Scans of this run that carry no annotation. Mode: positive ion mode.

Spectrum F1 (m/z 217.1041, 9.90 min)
98.9843 : 58; 133.9298 : 144; 135.9301 : 97; 145.9566 : 54
147.0645 : 54; 149.0002 : 31; 149.0519 : 66; 153.9055 : 58
153.9346 : 27; 158.0117 : 62; 189.1012 : 47; 192.0149 : 35
193.0025 : 51; 197.1211 : 202; 201.0540 : 47; 206.1195 : 99
206.8866 : 37; 207.0143 : 56; 217.1042 : 999

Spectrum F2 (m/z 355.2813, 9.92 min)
101.0423 : 103; 120.0864 : 112; 130.9092 : 116; 140.1418 : 134
155.1365 : 95; 169.0320 : 82; 182.0294 : 82; 184.0770 : 129
186.8330 : 77; 190.0147 : 90; 215.0214 : 103; 227.1337 : 86
245.2256 : 95; 251.8579 : 129; 265.0806 : 77; 299.7819 : 90
310.8892 : 82; 312.7805 : 134; 332.2774 : 73; 337.3061 : 146
353.2764 : 138; 355.2805 : 999

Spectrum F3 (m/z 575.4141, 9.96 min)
104.1029 : 47; 135.0020 : 102; 142.0906 : 47; 173.0920 : 50
175.1470 : 50; 195.1030 : 47; 232.1273 : 57; 316.2849 : 44
344.1914 : 44; 401.2671 : 50; 417.2322 : 86; 419.7756 : 60
432.6991 : 62; 434.7753 : 109; 436.7690 : 64; 457.2414 : 47
499.9273 : 50; 528.2418 : 44; 550.7617 : 57; 566.9448 : 47
572.4711 : 59; 575.4124 : 999

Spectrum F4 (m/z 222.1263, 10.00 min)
79.0526 : 100; 93.0690 : 100; 99.0767 : 115; 107.0886 : 103
113.9461 : 100; 125.0987 : 80; 131.0038 : 321; 134.9971 : 103
135.0456 : 138; 135.9996 : 119; 149.0101 : 172; 150.0618 : 96
156.9751 : 84; 159.1132 : 73; 161.0750 : 92; 163.0338 : 107
163.0771 : 80; 178.1204 : 153; 183.1155 : 111; 204.0789 : 84
212.1631 : 103; 222.1249 : 999

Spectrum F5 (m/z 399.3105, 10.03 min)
85.0269 : 39; 101.0986 : 47; 110.9723 : 36; 171.1146 : 32
184.0738 : 76; 195.1746 : 35; 197.9558 : 41; 221.8390 : 41
237.1351 : 36; 259.0543 : 37; 271.2122 : 47; 291.8807 : 30
356.8734 : 34; 356.9572 : 32; 378.2538 : 47; 378.7088 : 35
380.2588 : 56; 381.2276 : 32; 383.3310 : 35; 389.1933 : 45
389.7665 : 43; 399.3073 : 999

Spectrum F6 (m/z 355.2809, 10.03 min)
80.9442 : 58; 100.9476 : 41; 138.9710 : 30; 150.9400 : 34
158.9620 : 39; 164.9620 : 42; 198.1274 : 32; 203.9539 : 44
215.1419 : 39; 226.1841 : 46; 229.0300 : 37; 230.1408 : 88
254.1398 : 56; 260.2010 : 41; 271.0803 : 30; 273.0616 : 39
310.8519 : 56; 321.0170 : 54; 332.3171 : 54; 336.2926 : 36
353.0764 : 39; 355.2827 : 999

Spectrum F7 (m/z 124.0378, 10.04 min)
102.9580 : 19; 124.0381 : 999

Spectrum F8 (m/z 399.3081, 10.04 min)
126.9658 : 78; 132.0091 : 96; 144.0189 : 78; 144.0958 : 78
160.1138 : 96; 184.0784 : 366; 184.8884 : 85; 198.8547 : 115
243.1256 : 144; 258.8999 : 130; 296.0939 : 85; 331.2145 : 92
339.1264 : 89; 362.7560 : 111; 365.0319 : 118; 379.7585 : 133
380.7554 : 126; 381.3578 : 111; 382.3132 : 92; 389.7527 : 92
392.1301 : 85; 399.3058 : 999

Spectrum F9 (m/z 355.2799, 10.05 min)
122.0703 : 64; 135.1156 : 73; 148.0860 : 62; 213.9038 : 64
219.0987 : 48; 227.1201 : 53; 231.1424 : 53; 241.0146 : 53
278.1180 : 50; 278.2438 : 46; 286.8764 : 48; 290.9989 : 73
303.1747 : 85; 313.2919 : 75; 331.3000 : 123; 332.2616 : 53
332.6596 : 46; 333.2005 : 101; 337.0323 : 43; 353.1178 : 59
353.4117 : 57; 355.2798 : 999

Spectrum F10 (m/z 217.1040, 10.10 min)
115.9620 : 38; 133.9322 : 206; 142.9568 : 77; 151.9460 : 57
174.9518 : 49; 176.9500 : 65; 186.0497 : 49; 193.9984 : 65
198.1474 : 36; 204.1247 : 79; 217.1041 : 999

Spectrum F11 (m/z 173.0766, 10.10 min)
113.0335 : 80; 125.9613 : 62; 126.9643 : 46; 130.0564 : 75
131.9509 : 64; 133.9261 : 129; 135.9690 : 67; 149.9851 : 35
151.9401 : 51; 153.9794 : 64; 154.9586 : 67; 155.0518 : 48
165.0126 : 94; 167.9620 : 56; 173.0759 : 999

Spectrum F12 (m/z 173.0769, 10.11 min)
113.9380 : 82; 115.9547 : 64; 130.0574 : 123; 130.9318 : 39
132.9564 : 72; 135.9175 : 56; 149.9496 : 72; 151.9406 : 90
154.9525 : 51; 155.0807 : 59; 155.9728 : 82; 173.0785 : 999

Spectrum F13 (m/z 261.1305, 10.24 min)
85.0628 : 94; 85.0986 : 94; 131.9487 : 123; 152.0561 : 127
161.0937 : 127; 168.9998 : 102; 181.0515 : 70; 182.8640 : 70
207.0662 : 123; 210.0107 : 57; 213.0666 : 61; 213.9752 : 102
216.0898 : 70; 219.1272 : 86; 244.1233 : 102; 259.1110 : 106
261.1295 : 999

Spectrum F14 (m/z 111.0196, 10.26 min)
79.0002 : 999; 79.9942 : 206; 83.9978 : 187; 87.0072 : 175
88.0019 : 780; 89.0006 : 112; 95.0485 : 112; 97.0066 : 587
99.0116 : 162; 99.9509 : 225; 100.0126 : 175; 106.0153 : 112
107.0107 : 200; 109.0182 : 343

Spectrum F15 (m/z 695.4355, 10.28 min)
184.0728 : 136; 362.2608 : 34; 367.1923 : 999; 368.1983 : 261
535.3972 : 34; 692.5562 : 40; 693.4696 : 47

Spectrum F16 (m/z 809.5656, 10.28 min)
184.0723 : 999; 185.0766 : 35; 623.5029 : 74; 806.5680 : 72
807.5762 : 82; 809.5580 : 306

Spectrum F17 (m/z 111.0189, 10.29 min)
77.9972 : 161; 78.9985 : 329; 79.9958 : 210; 83.9947 : 89
87.0026 : 122; 88.0046 : 999; 89.0015 : 233; 92.0047 : 115
96.0063 : 76; 97.0078 : 345; 100.0136 : 220; 106.0124 : 296
109.0126 : 46; 111.0164 : 181

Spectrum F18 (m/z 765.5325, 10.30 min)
123.1159 : 28; 124.9972 : 28; 163.0172 : 26; 184.0730 : 790
185.0717 : 49; 341.3073 : 40; 367.1865 : 38; 444.7373 : 26
464.3122 : 35; 506.3627 : 36; 507.3764 : 40; 627.5376 : 243
628.5375 : 50; 761.5808 : 43; 762.4747 : 38; 762.5832 : 74
765.5323 : 999

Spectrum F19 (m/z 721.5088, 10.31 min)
89.0573 : 26; 98.9818 : 13; 121.1063 : 14; 184.0718 : 409
185.0672 : 14; 207.9976 : 13; 243.1127 : 16; 266.2627 : 16
288.2248 : 13; 369.2410 : 17; 512.1564 : 16; 577.5170 : 67
578.5223 : 45; 666.4774 : 20; 717.5519 : 22; 718.5541 : 80
719.4530 : 22; 719.5760 : 68; 721.5088 : 999

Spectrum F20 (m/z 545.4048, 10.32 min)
136.0626 : 33; 136.9306 : 31; 149.1332 : 36; 174.9861 : 39
236.9591 : 35; 259.1260 : 33; 289.9657 : 33; 320.0066 : 36
328.7477 : 57; 357.1830 : 34; 362.2764 : 30; 372.0345 : 33
380.2405 : 33; 386.3515 : 34; 411.0217 : 35; 458.1955 : 30
460.2231 : 35; 468.8157 : 45; 483.7413 : 33; 487.1915 : 40
541.4550 : 31; 545.4006 : 999

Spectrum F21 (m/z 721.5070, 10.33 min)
146.9807 : 25; 149.1311 : 30; 177.1573 : 21; 184.0724 : 382
185.0745 : 53; 251.0470 : 18; 255.0938 : 19; 277.2257 : 20
280.2614 : 32; 348.6562 : 22; 506.1239 : 20; 528.1773 : 21
577.5268 : 107; 578.5165 : 26; 606.8215 : 18; 666.4841 : 38
718.4476 : 17; 718.5272 : 94; 718.5727 : 142; 719.4877 : 21
719.5720 : 64; 721.5078 : 999

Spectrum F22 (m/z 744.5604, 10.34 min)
91.0552 : 46; 135.1163 : 44; 184.0728 : 665; 185.0735 : 84
265.2532 : 131; 283.1049 : 46; 308.2940 : 90; 437.2840 : 62
506.3694 : 66; 599.5027 : 88; 600.5084 : 202; 601.5098 : 60
603.5339 : 999; 604.5374 : 383; 605.5363 : 76; 689.5207 : 48
740.5301 : 48; 741.5242 : 168; 742.4107 : 44; 742.5187 : 178
742.5705 : 162; 744.5534 : 444

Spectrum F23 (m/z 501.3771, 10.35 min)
132.0305 : 46; 169.0543 : 77; 184.0741 : 100; 202.9933 : 42
205.0542 : 60; 244.2809 : 75; 253.9291 : 50; 272.9839 : 46
309.1104 : 50; 318.8987 : 62; 325.1279 : 50; 343.1916 : 65
361.2748 : 44; 383.1753 : 44; 396.2342 : 48; 403.9186 : 42
459.0153 : 58; 463.2357 : 69; 467.7371 : 48; 489.2251 : 48
499.3313 : 48; 501.3776 : 999

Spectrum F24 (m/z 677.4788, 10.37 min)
184.0748 : 61; 223.1316 : 31; 278.1074 : 32; 301.1711 : 30
338.1908 : 40; 343.1952 : 59; 353.1425 : 37; 361.1603 : 42
371.0344 : 40; 371.2606 : 83; 371.7586 : 38; 395.2947 : 30
483.2645 : 34; 509.3192 : 34; 523.3859 : 76; 523.8894 : 110
524.4040 : 52; 525.8790 : 37; 674.4476 : 46; 674.5174 : 60
675.4341 : 110; 677.4807 : 999

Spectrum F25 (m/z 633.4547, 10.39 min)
109.0979 : 13; 178.1181 : 16; 181.0255 : 12; 210.9170 : 12
317.1703 : 11; 323.1685 : 11; 353.1530 : 14; 360.0902 : 11
377.2593 : 18; 394.8811 : 12; 444.7594 : 15; 468.7608 : 16
503.2088 : 13; 506.3497 : 11; 531.3947 : 12; 624.7408 : 11
629.4950 : 11; 630.2977 : 12; 630.4219 : 10; 630.5111 : 23
631.4844 : 14; 633.4523 : 999

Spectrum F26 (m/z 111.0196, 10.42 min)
77.9939 : 136; 79.0000 : 437; 81.8938 : 136; 83.9962 : 176
87.0043 : 329; 88.0024 : 999; 97.0094 : 948; 98.0062 : 386
98.9032 : 170; 100.0114 : 255; 106.0148 : 108; 108.9742 : 165
109.0175 : 772

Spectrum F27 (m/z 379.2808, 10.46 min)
130.9983 : 52; 149.1329 : 57; 150.0628 : 38; 181.0215 : 38
276.8149 : 55; 293.9987 : 34; 300.9358 : 32; 310.2155 : 41
319.2018 : 110; 321.2008 : 54; 337.1645 : 101; 337.8224 : 29
339.1089 : 46; 339.1940 : 40; 340.7798 : 31; 348.2756 : 35
358.8693 : 54; 360.1776 : 31; 376.7982 : 37; 377.2740 : 84
377.3166 : 190; 379.2823 : 999

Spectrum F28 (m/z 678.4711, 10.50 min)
124.9968 : 86; 184.0710 : 999; 185.0760 : 54; 678.4709 : 568

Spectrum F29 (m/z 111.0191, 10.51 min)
78.9985 : 387; 84.9984 : 106; 87.0019 : 138; 88.0033 : 999
89.0025 : 258; 91.0040 : 143; 93.9986 : 143; 96.0080 : 143
97.0071 : 631; 97.0237 : 110; 97.9993 : 267; 99.9425 : 83
100.0096 : 175; 100.1078 : 138; 101.0102 : 161; 106.0158 : 180
107.0077 : 175; 109.0171 : 414

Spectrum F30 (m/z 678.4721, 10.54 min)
124.9981 : 39; 166.0653 : 42; 184.0726 : 999; 185.0783 : 46
285.2519 : 32; 561.1494 : 33; 678.4727 : 502

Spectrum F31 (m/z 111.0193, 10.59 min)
78.9147 : 201; 78.9974 : 754; 79.0169 : 148; 83.9951 : 80
88.0038 : 999; 88.0228 : 128; 91.0032 : 112; 97.0084 : 534
97.9498 : 56; 98.0022 : 253; 99.0119 : 132; 99.1099 : 44
100.0112 : 189; 101.0089 : 108; 106.0149 : 76; 109.0211 : 389

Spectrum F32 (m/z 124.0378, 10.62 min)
80.0468 : 19; 83.0590 : 19; 88.0175 : 20; 91.9454 : 13
95.0570 : 13; 102.9510 : 16; 106.0275 : 17; 107.0594 : 21
115.9483 : 14; 115.9656 : 17; 121.0413 : 27; 124.0376 : 999

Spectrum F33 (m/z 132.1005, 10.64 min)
79.9951 : 49; 86.0944 : 999; 87.0995 : 33; 97.0065 : 65
110.0098 : 32; 111.0190 : 145; 111.0626 : 33; 112.0195 : 39
132.1001 : 952

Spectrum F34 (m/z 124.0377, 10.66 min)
80.0481 : 19; 81.0169 : 27; 83.0607 : 18; 91.0257 : 19
96.0611 : 18; 100.0271 : 23; 105.0470 : 15; 106.0204 : 19
113.9612 : 29; 122.0178 : 25; 124.0385 : 999

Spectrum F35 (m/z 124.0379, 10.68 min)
78.0210 : 14; 91.0257 : 33; 96.0428 : 24; 101.9465 : 12
102.9552 : 18; 116.9737 : 15; 124.0374 : 999

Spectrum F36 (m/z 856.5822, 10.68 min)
86.0941 : 130; 99.1158 : 51; 146.9814 : 340; 184.0719 : 507
185.0749 : 102; 295.6963 : 48; 313.2740 : 51; 471.9266 : 50
596.9293 : 58; 652.5405 : 61; 671.4859 : 67; 673.5161 : 431
674.5252 : 141; 675.5326 : 71; 795.3881 : 65; 797.5095 : 326
798.5223 : 199; 799.5082 : 77; 821.5280 : 57; 852.5469 : 63
854.5432 : 77; 856.5858 : 999

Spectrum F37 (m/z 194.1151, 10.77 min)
97.9897 : 99; 108.0497 : 94; 132.8885 : 107; 133.0862 : 134
135.0431 : 130; 152.9335 : 139; 154.9799 : 99; 174.9649 : 112
194.1176 : 999

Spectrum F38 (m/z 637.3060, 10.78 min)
137.0604 : 24; 147.1142 : 41; 160.0520 : 25; 184.0712 : 42
239.0470 : 34; 337.0214 : 306; 338.0287 : 25; 393.0871 : 189
420.7683 : 29; 469.1151 : 51; 503.2041 : 25; 512.2165 : 25
525.1863 : 117; 526.1995 : 46; 565.4360 : 32; 581.1806 : 28
581.2447 : 526; 582.1729 : 25; 582.2422 : 165; 583.2472 : 45
601.7381 : 29; 637.3068 : 999

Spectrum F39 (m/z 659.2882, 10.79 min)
191.1403 : 42; 204.0870 : 37; 265.0865 : 34; 282.2759 : 32
339.1353 : 38; 342.2988 : 42; 434.2990 : 34; 556.2485 : 34
558.2001 : 37; 582.2454 : 32; 598.9607 : 61; 616.2715 : 42
625.1758 : 35; 638.4657 : 32; 639.3056 : 76; 644.1806 : 44
655.9811 : 44; 656.3321 : 44; 657.3373 : 55; 657.3568 : 58
657.4431 : 221; 659.2852 : 999

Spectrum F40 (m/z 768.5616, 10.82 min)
120.9661 : 52; 124.9979 : 88; 164.0090 : 84; 184.0723 : 999
185.0747 : 55; 186.0753 : 30; 341.3085 : 68; 342.3194 : 36
625.5101 : 44; 626.5251 : 60; 627.4719 : 34; 627.5352 : 189
628.5357 : 69; 629.5369 : 54; 727.4631 : 44; 766.5304 : 272
768.5507 : 215

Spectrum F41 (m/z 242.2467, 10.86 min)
82.0731 : 82; 82.9419 : 50; 84.0734 : 50; 142.1614 : 82
157.9652 : 67; 163.9720 : 47; 179.9672 : 47; 199.1323 : 59
201.0945 : 47; 204.0520 : 79; 214.9129 : 70; 215.8940 : 97
224.2340 : 88; 225.1851 : 59; 228.0838 : 73; 242.2463 : 999

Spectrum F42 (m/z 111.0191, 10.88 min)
78.9985 : 697; 83.9961 : 261; 87.9664 : 113; 88.0033 : 999
88.1078 : 82; 88.9995 : 159; 97.0067 : 307; 98.0049 : 277
100.0112 : 440; 100.0309 : 241; 106.0146 : 164; 109.0160 : 415

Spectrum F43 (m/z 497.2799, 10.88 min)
136.0588 : 35; 179.0082 : 40; 184.0744 : 67; 193.0120 : 41
219.9829 : 32; 313.1665 : 43; 318.1937 : 37; 318.3681 : 35
345.0026 : 30; 361.0824 : 41; 362.2727 : 31; 414.0933 : 33
418.2643 : 36; 441.2134 : 81; 477.4008 : 58; 479.4383 : 35
482.1234 : 35; 494.5519 : 54; 494.5675 : 59; 495.3167 : 44
495.5703 : 30; 497.2794 : 999

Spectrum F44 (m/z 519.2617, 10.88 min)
140.0608 : 25; 180.9594 : 32; 221.1700 : 29; 243.0562 : 24
251.0473 : 33; 307.1059 : 25; 363.1657 : 36; 371.7456 : 25
380.2726 : 25; 390.7660 : 31; 393.7677 : 25; 397.1206 : 32
412.6650 : 31; 436.1410 : 24; 460.7471 : 27; 475.3100 : 59
476.2798 : 38; 484.9778 : 24; 516.3181 : 28; 516.3925 : 141
517.3931 : 41; 519.2607 : 999

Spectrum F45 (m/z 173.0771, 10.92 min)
113.9395 : 131; 114.9455 : 184; 130.9293 : 145; 156.0984 : 121
173.0734 : 999

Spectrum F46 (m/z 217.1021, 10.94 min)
116.1031 : 74; 133.9275 : 161; 135.9274 : 45; 174.9610 : 137
176.9492 : 60; 177.0017 : 67; 195.9916 : 65; 198.1147 : 43
213.0033 : 72; 217.1026 : 999

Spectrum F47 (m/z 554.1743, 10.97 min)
207.0310 : 247; 208.0389 : 70; 223.0623 : 933; 224.0638 : 147
225.0409 : 316; 226.0408 : 84; 227.0380 : 83; 265.0173 : 63
267.0016 : 104; 281.0527 : 248; 282.0555 : 66; 283.0439 : 66
285.0102 : 194; 297.0834 : 136; 299.0630 : 362; 300.0608 : 60
355.0677 : 353; 356.0681 : 181; 357.0645 : 180; 371.1017 : 999
372.1011 : 157; 373.1007 : 161

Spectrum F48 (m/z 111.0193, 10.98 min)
78.9966 : 349; 83.9953 : 430; 88.0026 : 994; 89.0014 : 107
91.0093 : 269; 92.0077 : 177; 92.9985 : 392; 97.0076 : 999
98.0063 : 349; 100.0102 : 365; 101.0143 : 172; 102.9551 : 140
106.9674 : 75; 109.0211 : 247

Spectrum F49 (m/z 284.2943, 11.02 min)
81.0706 : 31; 97.1045 : 21; 99.0789 : 30; 111.1152 : 24
116.1057 : 24; 129.0905 : 33; 134.0959 : 36; 156.1413 : 20
172.1702 : 62; 175.0933 : 31; 181.1519 : 49; 206.1196 : 30
215.8882 : 37; 228.8916 : 18; 233.8955 : 18; 235.8960 : 17
239.8792 : 27; 243.7788 : 49; 245.8952 : 22; 261.8939 : 28
284.2950 : 999

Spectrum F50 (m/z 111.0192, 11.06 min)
74.9363 : 112; 78.9012 : 204; 78.9606 : 63; 78.9987 : 276
88.0036 : 727; 88.9772 : 131; 89.0016 : 480; 91.0078 : 160
97.0092 : 999; 98.0019 : 344; 100.0122 : 713; 101.0032 : 126
106.0102 : 145; 111.0182 : 262

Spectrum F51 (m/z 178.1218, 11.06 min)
119.0501 : 348; 135.9075 : 100; 137.9229 : 53; 145.0838 : 53
153.9341 : 80; 154.9358 : 63; 159.9659 : 77; 178.1230 : 999

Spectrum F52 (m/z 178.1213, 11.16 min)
119.0477 : 120; 124.0792 : 97; 135.9212 : 68; 137.1013 : 91
137.9184 : 65; 140.9835 : 123; 153.9358 : 101; 159.9668 : 68
162.0712 : 88; 171.9465 : 81; 178.1231 : 999

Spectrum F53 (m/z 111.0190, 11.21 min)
79.0129 : 180; 79.9937 : 162; 83.9967 : 84; 88.0037 : 999
89.0003 : 355; 97.0086 : 475; 98.0064 : 241; 100.0106 : 307
104.9492 : 150; 106.0135 : 493; 109.0238 : 283

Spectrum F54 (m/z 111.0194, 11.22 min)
78.9973 : 973; 83.9955 : 205; 88.0025 : 999; 88.0758 : 230
97.0082 : 700; 98.0082 : 307; 99.9929 : 282; 100.0117 : 470

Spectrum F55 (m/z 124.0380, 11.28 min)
82.9431 : 14; 106.0167 : 20; 107.0574 : 20; 115.9619 : 30
118.9762 : 10; 124.0380 : 999

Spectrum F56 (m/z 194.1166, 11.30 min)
133.0926 : 98; 134.0925 : 101; 135.0444 : 303; 175.1541 : 70
194.1179 : 999

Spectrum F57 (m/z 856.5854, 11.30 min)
146.9808 : 166; 153.0624 : 57; 184.0705 : 313; 305.9809 : 513
306.9792 : 210; 504.3630 : 54; 551.4975 : 81; 552.5036 : 51
626.2307 : 58; 651.5361 : 62; 671.4849 : 48; 673.5121 : 323
674.5397 : 70; 797.5140 : 169; 798.5173 : 85; 800.0209 : 60
852.5959 : 55; 853.6069 : 58; 854.4936 : 92; 854.5611 : 148
854.6255 : 51; 856.5886 : 999

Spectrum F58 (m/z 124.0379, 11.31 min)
78.0352 : 26; 79.0337 : 24; 80.0447 : 50; 83.0620 : 15
96.0357 : 12; 112.8670 : 33; 115.9627 : 17; 124.0380 : 999

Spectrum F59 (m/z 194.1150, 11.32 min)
89.0545 : 87; 132.9277 : 72; 134.9616 : 42; 135.0467 : 122
137.0573 : 119; 194.1178 : 999

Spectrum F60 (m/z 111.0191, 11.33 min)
78.9974 : 243; 83.9957 : 110; 88.0044 : 999; 88.0423 : 71
89.0009 : 353; 91.0064 : 102; 92.9007 : 90; 97.0090 : 396
100.0116 : 341; 102.9547 : 67; 106.0140 : 321; 107.9558 : 110
108.0103 : 78; 111.0201 : 262

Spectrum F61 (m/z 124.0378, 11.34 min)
78.0320 : 28; 85.8672 : 16; 107.0592 : 32; 122.0193 : 37
124.0378 : 999

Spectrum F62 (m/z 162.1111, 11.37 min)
131.0696 : 54; 135.0907 : 101; 140.0859 : 105; 162.1113 : 999

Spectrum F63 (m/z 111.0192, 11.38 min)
78.9985 : 272; 83.9965 : 248; 88.0027 : 520; 89.0081 : 223
92.0023 : 149; 93.0018 : 842; 97.0090 : 999; 98.0092 : 231
100.0135 : 570; 101.0115 : 305; 106.0141 : 256; 111.0219 : 694

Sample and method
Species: Mus musculus
Mass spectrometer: maXis
Preparation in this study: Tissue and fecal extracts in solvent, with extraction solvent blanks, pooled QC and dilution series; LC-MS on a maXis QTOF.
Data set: CalTech murine model autism study
